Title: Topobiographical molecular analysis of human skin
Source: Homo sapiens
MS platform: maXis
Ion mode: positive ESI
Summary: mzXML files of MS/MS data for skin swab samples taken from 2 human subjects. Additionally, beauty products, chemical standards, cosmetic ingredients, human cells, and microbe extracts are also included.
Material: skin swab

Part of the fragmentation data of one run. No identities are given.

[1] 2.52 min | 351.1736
               m/z  RelativeIntensity
          260.1880                999
          207.1094                948
          120.0799                758
          193.0633                758
          306.1688                741
          107.0470                723
          235.1034                706
          207.0976                655
          186.1193                568
          336.1637                551
          334.1691                517
          129.1006                482
          240.1400                465
          136.0732                448
          143.0247                431
          182.0844                431
          233.1395                431
          155.1108                413
          267.1137                413
          340.1525                413
          108.0539                396
          133.0841                396
          177.1259                396
          237.1730                396
          294.1264                396
          307.1808                396
          317.1391                396
           93.0694                379

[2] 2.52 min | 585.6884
               m/z  RelativeIntensity
          583.2075                999
          189.0929                571
          337.1014                545
          129.1017                506
          325.1855                480
          550.9587                415
          582.4583                402
          472.3041                389
          567.2334                389
          125.0998                376
          463.2530                376
          140.0303                363
          250.1317                363
          291.0826                363
          317.0222                363
          469.8530                363
          504.8683                363
          527.0135                363
          131.0143                350
          155.0885                350
          390.2044                350
          452.2315                350
          480.2216                350
          110.0732                337
          187.1086                337
          383.2036                337
          157.1005                324
          252.1387                324

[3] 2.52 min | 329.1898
               m/z  RelativeIntensity
          107.0492                999
          149.0612                667
          149.0947                312
          173.1291                235
          233.0793                188
          233.1163                158
          215.0682                151
          173.0939                141
          105.0344                134
          162.0658                134
          131.0538                124
          275.1263                124
          173.0589                121
          215.1047                117
          239.1090                111
          187.1075                107
          198.0974                101
          145.0601                 97
          213.0769                 94
          108.0524                 90
          185.0937                 90
          207.1043                 90
          216.0838                 90
          115.0531                 87
          171.0949                 87
          303.0932                 87
          143.0532                 84
          163.0382                 84

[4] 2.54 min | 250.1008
               m/z  RelativeIntensity
          221.0490                999
          248.0890                999
          193.0588                978
          116.9879                713
          227.1106                612
          232.0862                612
          167.0749                591
           98.9757                550
          107.0490                550
          185.0352                550
          201.0043                550
          166.0536                530
          205.0580                530
          118.0224                510
          128.0186                510
          175.0785                510
          219.0193                510
          162.0759                489
          184.0562                489
          209.1122                489
          239.0906                489
          225.1672                469
          127.0576                449
          170.9987                449
          217.1490                449
          125.0931                428
          133.1010                428
          134.9900                428

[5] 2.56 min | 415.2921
               m/z  RelativeIntensity
          133.0862                999
          177.1115                783
          221.1389                210
          327.1993                115
          265.1640                113
          283.1725                109
          134.0886                108
          371.2270                 88
          239.1508                 86
          175.0950                 78
          178.1151                 63
          309.1898                 63
          131.0688                 49
          354.2218                 44
          413.2084                 44
          372.2278                 43
          353.2134                 41

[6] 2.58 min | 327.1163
               m/z  RelativeIntensity
          175.0384                999
          147.0436                799
          123.0434                562
          217.0510                387
          285.2784                368
          205.0489                337
          325.1604                318
          325.2018                300
          206.0531                243
          253.1787                243
          189.0585                237
          325.1330                237
          103.0549                231
          226.1817                231
          177.0527                225
          309.0753                225
          105.0781                193
          124.0458                193
          190.1040                169
          205.0099                169
          228.0705                169
          291.1236                169
          110.1160                162
          155.0936                162
          200.9931                162
          279.1115                162
          316.1770                162
          105.0333                156

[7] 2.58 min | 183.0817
               m/z  RelativeIntensity
          123.0439                999
          155.0700                575
          140.0471                482
           95.0491                419
          124.0470                193
          141.0482                113
          156.0735                 80
          125.0241                 77
          181.0499                 70
          181.0823                 65
          109.1044                 55
           97.0270                 50
          165.0930                 46
          125.0643                 43
          153.0529                 40

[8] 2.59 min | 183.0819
               m/z  RelativeIntensity
          123.0443                999
          155.0706                711
          140.0471                365
           95.0484                221
          124.0479                 80
          181.0484                 69
          141.0459                 49
          125.0237                 48

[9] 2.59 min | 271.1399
               m/z  RelativeIntensity
          247.0244                999
          211.0768                979
          131.0849                754
          269.1449                612
          252.1547                592
          121.0285                571
          130.0671                571
          173.1295                571
          179.0097                530
          189.0009                530
          224.1631                530
          237.1089                530
          121.0438                510
          184.1372                510
          165.0688                489
          177.0387                489
          183.0747                489
          116.1122                469
          243.1077                469
          245.2009                469
           98.0582                449
          127.1182                449
          167.1469                449
          179.0629                449
          209.1210                449
          213.0466                449
          240.1063                449
          268.0667                449

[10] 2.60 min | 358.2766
               m/z  RelativeIntensity
          163.0751                999
          341.2165                805
          133.0859                508
          177.1130                400
          105.0344                316
          201.1211                220
          103.0739                218
          147.1016                213
          342.2205                168
          164.0777                153
          200.1399                141
          253.1599                 96
          229.1158                 86
          297.1910                 86
          106.0391                 81
          148.1086                 74
          356.2032                 74
          179.0655                 72
          343.2225                 72
          208.2479                 67
          210.1256                 65
           78.8794                 62
          156.1029                 60
          113.1090                 57
          131.0761                 57
          159.0754                 57
          197.0750                 57
          199.1034                 57

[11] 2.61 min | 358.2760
               m/z  RelativeIntensity
          163.0760                999
          105.0335                510
          341.2133                248
          356.2006                104
          137.0584                 92
          164.0776                 87
          229.1174                 83
          342.2257                 83
          249.0688                 80
          132.1043                 73
          180.1392                 71
          103.0721                 68
          127.0935                 66
          201.0945                 66
          227.1106                 66
          305.0694                 66
          147.1018                 64
          266.1301                 61
          297.1949                 61
          209.1496                 59
          133.0869                 57
          168.9923                 57
          201.1192                 57
          339.1449                 57
          103.0862                 54
          225.2627                 54
          339.1779                 54
          115.0499                 52

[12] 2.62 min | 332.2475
               m/z  RelativeIntensity
          149.0594                999
          173.1298                303
          105.0331                255
          189.0917                118
          303.1175                105
          136.0762                 95
          150.0628                 80
          163.0735                 80
          201.1237                 76
          104.0656                 67
          181.1252                 67
          119.0506                 61
          244.1154                 59
          135.0432                 57
          235.1169                 57
          298.1991                 57
          191.0838                 55
          285.1117                 55
          296.2341                 53
           95.0845                 51
          183.0757                 51
          221.1547                 51
          271.0403                 51
          293.1419                 51
          295.1603                 51
          137.0572                 48
          153.0656                 48
          284.1337                 48

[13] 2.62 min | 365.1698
               m/z  RelativeIntensity
          363.1968                999
          363.1551                443
          243.0981                216
          345.1447                210
          138.0751                187
          205.1180                159
          214.1302                159
          232.0601                148
          316.2051                148
          195.0386                142
          239.1275                142
          328.1200                142
          143.0913                136
          202.1023                136
          341.0625                136
          121.0394                131
          121.0897                131
          207.0245                131
          232.0964                131
          256.1418                131
          296.1622                131
          297.9784                131
          141.0698                125
          223.1075                125
          263.0674                125
          130.9711                119
          149.1036                119
          167.1083                119

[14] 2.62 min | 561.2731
               m/z  RelativeIntensity
          387.1319                999
          195.0322                205
          231.0520                194
          388.1374                156
          129.1029                149
          405.1380                139
          213.0415                135
          309.1297                132
          189.1047                128
          181.0491                118
          379.1658                118
          182.0522                114
          424.9785                104
          385.1653                 97
          448.2786                 97
          120.0767                 90
          248.1015                 90
          193.0484                 87
          265.1579                 87
          289.1592                 87
          488.7517                 87
          167.0672                 83
          221.0927                 83
          232.0584                 83
          314.1050                 83
          321.1455                 83
          323.1153                 83
          365.1436                 83

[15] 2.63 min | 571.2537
               m/z  RelativeIntensity
          181.0500                999
          343.1021                385
          337.1050                367
          239.0899                209
          182.0526                206
          140.0453                196
          319.1262                183
          365.1378                178
          338.1100                147
          295.1086                137
          569.2004                124
          257.1352                106
          506.0666                106
          138.0308                 95
          161.0571                 95
          181.0852                 93
          325.0927                 93
          332.2495                 93
          199.0627                 88
          207.0703                 85
          535.1784                 85
          153.0571                 83
          125.0620                 80
          344.1049                 80
          531.8126                 80
           95.0109                 77
          283.0802                 77
          532.3125                 75

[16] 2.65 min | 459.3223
               m/z  RelativeIntensity
          133.0865                999
          177.1117                815
          221.1387                279
          415.2536                155
          265.1652                130
          131.0703                104
          327.1986                 91
          371.2265                 84
          239.1475                 83
          178.1139                 78
          353.2170                 72
          134.0883                 70
          283.1742                 66
          309.1920                 60
          175.0956                 51
          222.1409                 47

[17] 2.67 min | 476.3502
               m/z  RelativeIntensity
          459.2796                999
          460.2810                215
          177.1116                174
          133.0862                146
          221.1354                115
          371.2221                110
          211.0742                 92
          279.1373                 88
          320.0987                 68
          461.2876                 65
          353.2162                 64
          267.1575                 63
          297.1532                 60
          265.1665                 49
          415.2581                 48
          239.1457                 43
          309.1910                 43

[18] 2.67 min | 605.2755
               m/z  RelativeIntensity
          602.2127                999
          602.7155                892
          249.1124                698
          250.1159                566
          365.1306                540
          267.1546                346
          204.0753                264
          265.1435                264
          131.0849                245
          603.7198                239
          443.2319                226
          129.0666                201
          345.8859                195
          308.0493                182
          216.1366                176
          326.0562                176
          404.2128                176
          441.6524                170
          468.1353                170
          437.1514                163
          567.2810                163
          129.1029                157
          207.0875                157
          271.1419                157
          319.1464                157
          595.7578                157
          123.0403                151
          129.1187                151

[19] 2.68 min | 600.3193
               m/z  RelativeIntensity
          249.1119                999
          267.1220                582
          250.1129                245
          204.0759                127
          268.1271                116
          187.0740                108
          251.1252                105
          159.0823                 68
          233.1205                 51
          205.0820                 50
          231.1048                 49
          157.0659                 47
          161.0922                 44
          173.0598                 44
          189.0904                 42

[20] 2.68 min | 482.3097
               m/z  RelativeIntensity
          267.1574                999
          404.1367                267
          239.0911                253
          265.1402                243
          268.1563                218
          390.1578                176
          267.1186                148
          181.0504                144
          205.0866                144
          332.1136                105
          278.1599                102
          187.0597                 98
          190.0617                 98
          303.1246                 98
          329.0860                 98
          131.0689                 95
          298.1441                 95
          240.0908                 91
          304.0980                 91
          448.6619                 91
          133.0613                 88
          339.0791                 88
          130.0693                 84
          133.0452                 84
          160.0499                 84
          283.1660                 84
          325.1234                 84
          352.1929                 84

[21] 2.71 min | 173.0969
               m/z  RelativeIntensity
          155.0711                999
          111.0435                495
          101.0617                177
          123.1176                 73
          112.0473                 68
          156.0757                 68
          115.9602                 66
          135.0479                 66
          141.0676                 63
          145.0920                 61
          166.0538                 61
          129.0545                 55
          139.0300                 55
          152.0704                 55
          164.1608                 55
          130.1624                 50
          131.0849                 50
          147.0690                 50
           98.0976                 48
          113.0626                 48
          127.0761                 48
          128.0659                 48
          171.1111                 45

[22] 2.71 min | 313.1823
               m/z  RelativeIntensity
          149.0591                999
          120.0806                655
          151.0387                300
          150.0649                153
          295.0767                122
          279.1346                 93
          196.0546                 91
          105.0322                 88
          108.0189                 85
          190.1232                 80
          103.0528                 78
          211.0817                 72
           99.8838                 70
          129.0566                 70
          169.0881                 70
          130.0671                 67
          193.1397                 67
          236.0792                 67
          105.0516                 65
          217.1023                 65
          225.0988                 65
          263.1257                 65
          109.0483                 62
          110.0263                 62
          167.1082                 62
          183.0328                 62
          205.1267                 62
          281.1390                 62

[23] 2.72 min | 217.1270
               m/z  RelativeIntensity
          173.0810                999
          155.0700                517
          111.0444                292
          199.0964                124
          174.0843                 92
          101.0594                 48
          189.0922                 48
          129.0550                 47

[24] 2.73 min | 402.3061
               m/z  RelativeIntensity
          385.2437                999
          133.0856                487
          386.2451                244
          147.1019                234
          177.1140                231
          400.3179                156
          113.0709                153
          103.0771                147
          221.1413                144
          297.1872                144
          163.0748                112
          167.0707                106
          400.2269                100
          382.1188                 97
          367.1767                 91
          185.0584                 87
          315.6822                 81
          322.1468                 81
          385.1856                 81
          399.3112                 81
          155.1084                 78
          171.1132                 78
          203.1410                 78
          228.1426                 78
          241.1425                 78
          192.0718                 75
          221.0868                 72
          223.1551                 72

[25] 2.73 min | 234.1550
               m/z  RelativeIntensity
          217.1071                999
          173.0807                418
          218.1092                129
          155.0694                 97
          111.0444                 88
          199.0955                 56

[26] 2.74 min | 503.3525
               m/z  RelativeIntensity
          133.0860                999
          177.1124                594
          221.1381                263
          309.1909                155
          131.0709                143
          265.1646                119
          459.2810                119
          353.2163                110
          175.0955                 75
          415.2505                 71
          371.2263                 64
          134.0895                 62
          283.1748                 54
          460.2784                 52
          441.2723                 50
          219.1212                 45
          178.1152                 43

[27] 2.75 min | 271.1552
               m/z  RelativeIntensity
          253.1140                999
          207.0548                558
          264.1361                558
          269.1369                506
          251.0779                480
          207.1076                467
          147.1172                454
          233.0705                454
          253.1461                441
          205.0925                389
          183.0772                363
          163.0266                350
          133.0269                337
          164.1073                337
          168.1071                337
          148.0568                324
          215.0595                324
          218.0995                324
          225.0717                324
          153.0176                311
          189.0457                311
          238.0651                311
          263.1483                311
          119.0550                298
          123.1154                298
          134.0977                298
          139.0511                298
          167.1418                298

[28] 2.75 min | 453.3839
               m/z  RelativeIntensity
          239.0899                999
          181.0475                149
          240.0941                109
          225.0765                 82
          227.0912                 74
           96.0798                 73
          209.1665                 62
          435.3282                 61
          241.0932                 57
          140.0458                 53
          191.0702                 51
          342.6545                 46
          344.1098                 46
          436.3373                 43
          209.0848                 42
          343.1065                 42
          155.0713                 41

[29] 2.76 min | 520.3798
               m/z  RelativeIntensity
          503.3053                999
          504.3073                325
          133.0853                306
          177.1113                219
          219.1006                131
          505.3107                126
          281.1320                 95
          305.1078                 88
          371.2252                 84
          221.1374                 76
          175.0977                 74
          178.1160                 74
          174.0636                 72
          307.1469                 72
          283.1441                 68
          207.0629                 67
          265.1605                 67
          460.2898                 61
          415.2628                 59
          459.2768                 59
          152.1464                 57
          309.1892                 55
          412.9172                 55
          506.2322                 55
          283.9964                 53
          514.2846                 53
          271.1321                 51
          273.1281                 51

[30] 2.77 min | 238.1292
               m/z  RelativeIntensity
          120.0809                999
          192.1018                630
          166.0865                272
          103.0536                242
          121.0847                107
          193.1038                 83
          220.0983                 63
          102.0467                 53
          189.0925                 49
          149.0575                 47
          191.1057                 41
          219.0981                 41

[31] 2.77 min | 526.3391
               m/z  RelativeIntensity
          219.0975                999
          281.1353                776
          283.1495                517
          267.1552                505
          189.0884                494
          420.1195                353
          331.1776                341
          384.6648                341
          137.0236                317
          299.0813                317
          317.0685                317
          463.5097                317
          488.1324                317
          383.7256                306
          270.0398                294
          392.1408                294
          465.2106                294
          492.9762                294
          301.1044                282
          303.0346                282
          394.2105                282
          415.1335                282
          415.1909                282
          141.0983                270
          155.0812                270
          264.0649                270
          303.0843                270
          305.1217                270

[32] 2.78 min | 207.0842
               m/z  RelativeIntensity
          175.0390                999
          147.0436                363
          119.0486                198
          149.0961                179
          107.0501                114
          176.0431                107
          192.0422                 90
          148.0482                 74
          151.1116                 68
          137.0957                 60
          179.0712                 60
          167.1019                 57
          109.0643                 54
          149.0606                 54
          105.0706                 51
           91.0531                 48
          104.0251                 46
          149.0258                 46
          177.0423                 46
          121.0635                 45
          153.0478                 42
          186.0903                 40

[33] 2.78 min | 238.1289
               m/z  RelativeIntensity
          120.0798                999
          192.0999                704
          103.0516                313
          163.0759                295
          166.0859                259
          121.0820                200
          165.0909                164
          131.0871                141
          219.1005                141
          193.1037                123
          192.1380                118
          202.9201                118
          153.0907                114
          165.1251                114
          104.0575                109
          214.0662                109
           91.0550                104
          117.0676                104
          183.0758                104
          191.1361                104
          203.0334                104
          220.0741                104
          105.0312                100
          105.0700                100
          120.0201                100
          139.0347                100
          189.0950                100
          223.0661                100

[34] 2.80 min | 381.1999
               m/z  RelativeIntensity
          363.1548                999
          121.0405                383
          364.1584                243
          239.0899                227
          379.1806                137
          133.1012                131
          319.1651                131
           93.0455                109
          320.1679                 96
          138.0636                 89
          138.1266                 89
          237.1090                 89
          263.1386                 89
          319.1209                 89
          179.0915                 86
          239.1462                 86
          313.1125                 86
          103.0843                 83
          147.0136                 83
          233.0942                 80
          279.1193                 80
          289.1832                 80
          105.0680                 77
          115.0585                 77
          155.1778                 77
          190.1178                 77
          277.1696                 77
          283.1899                 77

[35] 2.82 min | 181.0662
               m/z  RelativeIntensity
          153.0552                999
          171.0645                417
          154.0584                252
           95.0125                177
          124.0082                153
          172.0623                149
          110.0393                138
          155.1059                138
          123.0069                134
          105.0312                106
          135.0825                102
          137.0290                102
          123.0491                 94
          123.0807                 94
          139.0300                 90
          163.0723                 90
          165.0892                 90
          142.0256                 87
          159.0679                 87
           97.0430                 83
          125.0576                 83
          138.0284                 83
          139.9646                 79
          179.1427                 79
           96.0135                 75
          108.0179                 75
          121.1013                 75
          133.0957                 75

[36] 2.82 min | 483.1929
               m/z  RelativeIntensity
          181.0496                999
          231.0638                186
          182.0521                179
          199.0585                167
          343.1034                115
          325.0916                114
          241.0710                 97
          153.0555                 89
          283.0851                 70
          239.0851                 63
          183.0570                 57
          232.0667                 52
          138.0302                 50
          140.0472                 50
          249.0754                 45
          108.0251                 41
          267.1560                 40
          344.1021                 40

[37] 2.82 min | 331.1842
               m/z  RelativeIntensity
          149.0598                999
          105.0332                341
          287.1245                261
          151.0713                254
          150.0628                160
           93.0694                153
          223.0779                150
          313.1455                150
          255.1053                129
          227.1047                122
          123.0800                118
          288.1257                115
          137.0594                111
          184.0496                108
          311.0822                104
          189.0980                101
          117.0740                 97
          116.0630                 94
          253.1171                 94
          119.0534                 90
          187.0407                 90
          193.1562                 90
          217.0847                 90
          288.1966                 90
          139.0448                 87
          256.1028                 87
          293.1284                 87
          300.1859                 87

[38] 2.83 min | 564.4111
               m/z  RelativeIntensity
          547.3329                999
          548.3358                247
          177.1119                199
          133.0853                193
          221.1377                116
          309.1889                 94
          265.1652                 84
          459.2822                 53
          549.3386                 53

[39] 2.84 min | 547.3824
               m/z  RelativeIntensity
          133.0854                999
          177.1116                941
          221.1381                384
          265.1630                234
          309.1920                184
          353.2176                174
          503.3041                172
          219.1250                157
          327.2020                154
          364.1588                132
          415.2526                123
          175.0968                117
          441.2707                113
          459.2809                108
          178.1159                102
          397.2418                 87
          131.0712                 85
          134.0891                 85
          283.1780                 84
          266.1658                 67
          328.1393                 62
          125.0576                 58
          365.1309                 56
          442.2726                 50
          416.2555                 49
          119.0962                 47
          399.2568                 47
          284.1605                 46

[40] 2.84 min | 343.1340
               m/z  RelativeIntensity
          163.0752                999
          105.0332                453
          181.0482                418
          164.0789                172
          341.1927                122
          182.0491                 77
          279.0957                 77
          245.0389                 58
          155.0687                 55
          323.1189                 55
          190.0656                 53
          325.0922                 53
          134.1160                 51
          155.0430                 49
          220.1123                 47
          101.0615                 46
          167.1032                 46
          175.0759                 46
          210.0708                 46
          280.1097                 46
          283.1638                 46
          123.0433                 44
          184.0293                 44
          217.0846                 44
          221.0749                 44
          222.0604                 44
          266.0879                 44
          289.0612                 44

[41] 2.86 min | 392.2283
               m/z  RelativeIntensity
          260.1510                999
          261.1536                168
          172.0609                164
          188.0547                110
          160.0621                 99
          253.0838                 70
          190.0684                 54
          283.1160                 52
          311.0860                 51
          120.0764                 50
          186.0741                 50
          173.0697                 48
          219.1052                 48
          242.1367                 48
          215.0915                 47
          361.1638                 47
          203.1058                 41
          390.2085                 41

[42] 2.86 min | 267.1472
               m/z  RelativeIntensity
          249.1120                999
          250.1170                184
          265.1421                172
          250.1585                154
          115.0564                101
          221.1194                 99
          231.1372                 97
          142.0730                 91
          219.0999                 91
          129.0708                 87
          189.0901                 85
          151.1044                 73
          145.0635                 71
          177.0970                 67
          116.9945                 65
          187.0773                 65
           99.0431                 63
          159.0807                 63
          256.1071                 61
          265.0981                 61
          162.0938                 59
          171.0804                 59
          124.0503                 55
          133.0659                 55
          105.0711                 53
          118.0428                 53
          204.0546                 53
          237.1549                 53

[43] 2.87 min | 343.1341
               m/z  RelativeIntensity
          163.0755                999
          181.0488                433
          105.0327                361
          325.0947                140
          140.0473                 83
          164.0801                 76
          341.1911                 66
          153.0897                 65
          199.0608                 65
          151.0376                 60
          287.1649                 54
          177.0889                 53
          182.0511                 53
          183.0553                 49
          323.1871                 46
          326.0930                 40

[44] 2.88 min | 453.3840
               m/z  RelativeIntensity
          239.0891                999
          127.0398                202
          181.0508                144
          151.0523                124
          225.1160                121
          435.3334                101
          187.0599                 90
          187.0816                 87
          182.1545                 84
          317.1360                 84
          159.1407                 81
          349.1254                 81
          218.0849                 78
          271.0799                 78
          155.0887                 75
          167.0737                 75
          145.0680                 72
          149.0989                 72
          233.0791                 72
          283.0759                 72
          191.1500                 69
          147.0811                 66
          209.0799                 66
          227.0893                 66
          268.1516                 66
          285.1201                 66
          139.0512                 64
          147.0449                 64

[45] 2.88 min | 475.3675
               m/z  RelativeIntensity
          261.1092                999
          297.1505                731
          457.3114                660
          279.1320                642
          181.0468                588
          304.1467                571
          247.0788                517
          400.7390                517
          257.1327                500
          331.1489                500
          473.7186                500
          145.0483                428
          159.0430                428
          379.2097                428
          387.1803                428
          395.0931                428
          132.1022                410
          139.0066                410
          324.1923                410
          341.0813                410
          377.1265                410
          435.2583                410
          457.2173                410
          467.2070                410
          163.0585                392
          165.0229                392
          279.0927                392
          325.0950                392

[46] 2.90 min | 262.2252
               m/z  RelativeIntensity
          182.1071                999
          227.1639                250
          209.1544                223
          127.1121                163
          154.0739                162
          109.0997                 68
          129.0203                 63
          183.1048                 62
          151.1109                 58
          167.1419                 58
          191.1432                 54
          143.1117                 50
          169.1244                 50
          201.0806                 50
          217.0528                 46
          247.0826                 46
          228.1675                 45
          235.0638                 45
          242.1522                 43

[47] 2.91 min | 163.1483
               m/z  RelativeIntensity
          107.0705                999
          101.0957                346
          105.0334                256
          131.0504                110
          106.0360                 94
           89.0625                 85
          108.0747                 85
          145.1215                 81
          123.0778                 54
          102.0964                 53
          119.0077                 53
          120.0506                 47
          101.0436                 43

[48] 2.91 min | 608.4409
               m/z  RelativeIntensity
          591.3588                999
          592.3615                381
          133.0853                219
          177.1128                156
          221.1394                110
          593.3630                 91
          265.1634                 72
          309.1927                 69
          267.1554                 61
          353.2186                 52

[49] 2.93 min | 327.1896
               m/z  RelativeIntensity
          137.0595                999
          163.1321                702
          163.0745                580
          133.0653                396
          295.1326                339
          138.0634                235
          103.0524                216
          145.0659                199
          296.1356                186
          151.0755                172
          122.0343                163
          263.1076                134
          121.0631                130
          149.0578                124
          325.1976                122
          131.0486                115
          175.0752                111
          164.0798                109
          127.0770                 90
          189.0908                 90
          249.0932                 86
          134.0643                 84
          191.0872                 80
          325.1484                 80
          123.1153                 78
          203.1024                 78
          157.0639                 73
          235.1153                 73

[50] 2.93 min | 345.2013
               m/z  RelativeIntensity
          185.1148                999
          137.0594                741
          163.0756                515
          105.0326                139
          122.0368                135
          133.0657                128
          295.1331                107
          181.0488                104
          327.1554                 93
           94.0408                 67
          138.0636                 65
          164.0790                 58
          263.1069                 56
          135.0811                 48
          151.0759                 46
          145.0631                 44
          296.1404                 43
          105.0719                 40

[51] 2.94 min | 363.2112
               m/z  RelativeIntensity
          137.0598                999
          163.0760                913
          122.0354                506
          327.1567                411
          295.1297                329
          282.0937                271
          105.0333                243
          133.0638                243
          164.0777                206
          147.0796                189
          252.0799                181
          132.0518                164
          151.0764                160
          263.0998                156
          138.0621                148
          147.0473                132
          291.0958                132
          201.0805                123
          167.0657                119
          361.1832                119
          265.1290                115
          123.0394                111
          311.0717                111
          175.0418                107
          192.0801                107
          193.1065                107
          207.0990                107
          171.0768                103
